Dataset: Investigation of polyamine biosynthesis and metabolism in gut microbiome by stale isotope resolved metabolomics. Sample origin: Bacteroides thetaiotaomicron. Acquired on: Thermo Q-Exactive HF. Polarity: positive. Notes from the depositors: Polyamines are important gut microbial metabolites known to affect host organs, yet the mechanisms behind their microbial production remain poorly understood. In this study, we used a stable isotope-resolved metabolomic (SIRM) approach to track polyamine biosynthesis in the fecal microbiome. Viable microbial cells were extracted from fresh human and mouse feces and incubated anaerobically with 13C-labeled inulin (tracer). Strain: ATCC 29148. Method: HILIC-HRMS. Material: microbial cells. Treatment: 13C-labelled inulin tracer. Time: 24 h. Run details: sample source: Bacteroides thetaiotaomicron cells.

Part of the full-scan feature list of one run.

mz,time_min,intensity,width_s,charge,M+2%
318.1813,4.07,2.9e5,4,-,-
302.2073,4.07,2.8e5,7,-,-
531.3004,4.07,2.5e5,6,-,-
79.0219,4.08,1.2e6,7,-,-
288.1919,4.08,1.1e6,11,-,-
302.1964,4.08,6.8e5,10,-,-
359.2290,4.08,6.0e5,7,-,-
364.1869,4.08,4.5e5,7,-,-
576.3508,4.08,2.7e5,7,-,-
409.1872,4.08,1.9e5,3,-,-
106.0867,4.09,7.8e5,6,-,-
134.0813,4.09,7.5e5,4,-,-
378.2025,4.09,7.2e5,5,1,-
274.1763,4.09,5.8e5,7,-,-
304.1865,4.09,5.5e5,6,-,-
295.1658,4.09,3.6e5,4,-,-
368.2295,4.09,3.1e5,7,-,-
110.0605,4.09,2.6e5,9,-,-
165.1024,4.09,2.3e5,6,-,-
291.1744,4.09,2.2e5,8,-,-
304.1659,4.09,2.2e5,3,-,-
155.1180,4.09,1.9e5,4,-,-
306.1450,4.10,1.5e6,7,-,-
221.0958,4.10,1.1e6,4,-,-
345.2134,4.10,9.4e5,7,-,-
102.0918,4.10,9.3e5,4,-,-
131.1181,4.10,9.0e5,5,-,-
86.0606,4.10,8.4e5,5,-,-
553.3344,4.10,6.1e5,6,-,-
300.1918,4.10,5.9e5,7,-,-
143.1181,4.10,5.6e5,6,-,-
239.1140,4.10,5.5e5,13,-,-
129.1025,4.10,5.3e5,11,-,-
267.1341,4.10,4.6e5,7,-,-
281.1498,4.10,4.4e5,4,-,-
442.2665,4.10,4.3e5,7,-,-
136.0759,4.10,3.7e5,6,-,-
72.0817,4.10,3.7e5,8,-,-
427.2552,4.10,3.7e5,4,-,-
125.0713,4.10,3.2e5,11,-,-
442.3361,4.10,2.5e5,9,-,-
183.1130,4.10,2.4e5,7,-,-
223.1079,4.11,2.6e6,7,-,-
247.1116,4.11,2.3e6,5,-,-
89.0715,4.11,1.6e6,3,-,-
539.3190,4.11,1.2e6,6,1,-
124.0396,4.11,1.1e6,4,-,-
207.0801,4.11,9.1e5,10,-,-
236.1161,4.11,7.6e5,6,-,-
74.0608,4.11,6.6e5,3,-,-
326.2075,4.11,6.5e5,7,-,-
269.1069,4.11,6.3e5,7,-,-
360.1931,4.11,5.1e5,10,-,-
169.0973,4.11,4.9e5,6,-,-
330.2026,4.11,4.4e5,7,-,-
114.0554,4.11,4.4e5,7,-,-
174.1127,4.11,4.2e5,7,-,-
124.0872,4.11,3.9e5,21,-,-
113.0713,4.11,3.8e5,5,-,-
111.0557,4.11,3.7e5,17,-,-
70.0663,4.11,3.6e5,5,-,-
127.0869,4.11,3.5e5,7,-,-
416.2509,4.11,3.4e5,4,-,-
84.0814,4.11,3.4e5,4,-,-
140.0708,4.11,3.0e5,8,-,-
393.2235,4.11,2.9e5,6,-,-
216.1366,4.11,2.3e5,6,-,-
170.0925,4.11,2.2e5,8,-,-
139.0503,4.11,2.1e5,5,-,-
123.0556,4.12,2.7e6,5,-,-
316.1869,4.12,1.6e6,7,-,-
188.1283,4.12,1.1e6,5,-,-
150.0776,4.12,1.1e6,6,-,-
242.1137,4.12,9.6e5,9,-,-
170.1177,4.12,8.6e5,7,-,-
116.0710,4.12,8.4e5,18,-,-
282.1199,4.12,6.9e5,7,-,-
83.0610,4.12,6.8e5,4,-,-
134.0272,4.12,6.8e5,9,-,-
204.1232,4.12,6.1e5,8,-,-
213.1235,4.12,6.0e5,7,-,-
117.1026,4.12,5.6e5,5,-,-
164.0821,4.12,5.3e5,5,-,-
154.0976,4.12,5.1e5,5,-,-
140.0820,4.12,4.6e5,5,-,-
300.1556,4.12,4.6e5,7,-,-
97.0402,4.12,4.3e5,5,-,-
199.0538,4.12,3.9e5,6,-,-
141.0660,4.12,3.8e5,7,-,-
332.6584,4.12,3.6e5,12,-,-
386.2035,4.12,3.6e5,5,-,-
470.2612,4.12,3.5e5,6,-,-
226.0824,4.12,3.4e5,9,-,-
460.2767,4.12,3.0e5,4,-,-
167.0816,4.12,3.0e5,4,-,-
184.1083,4.12,2.9e5,7,-,-
137.1075,4.12,2.9e5,7,-,-
97.0766,4.12,2.9e5,8,-,-
308.1718,4.12,2.8e5,10,-,-
191.0487,4.12,2.7e5,13,-,-
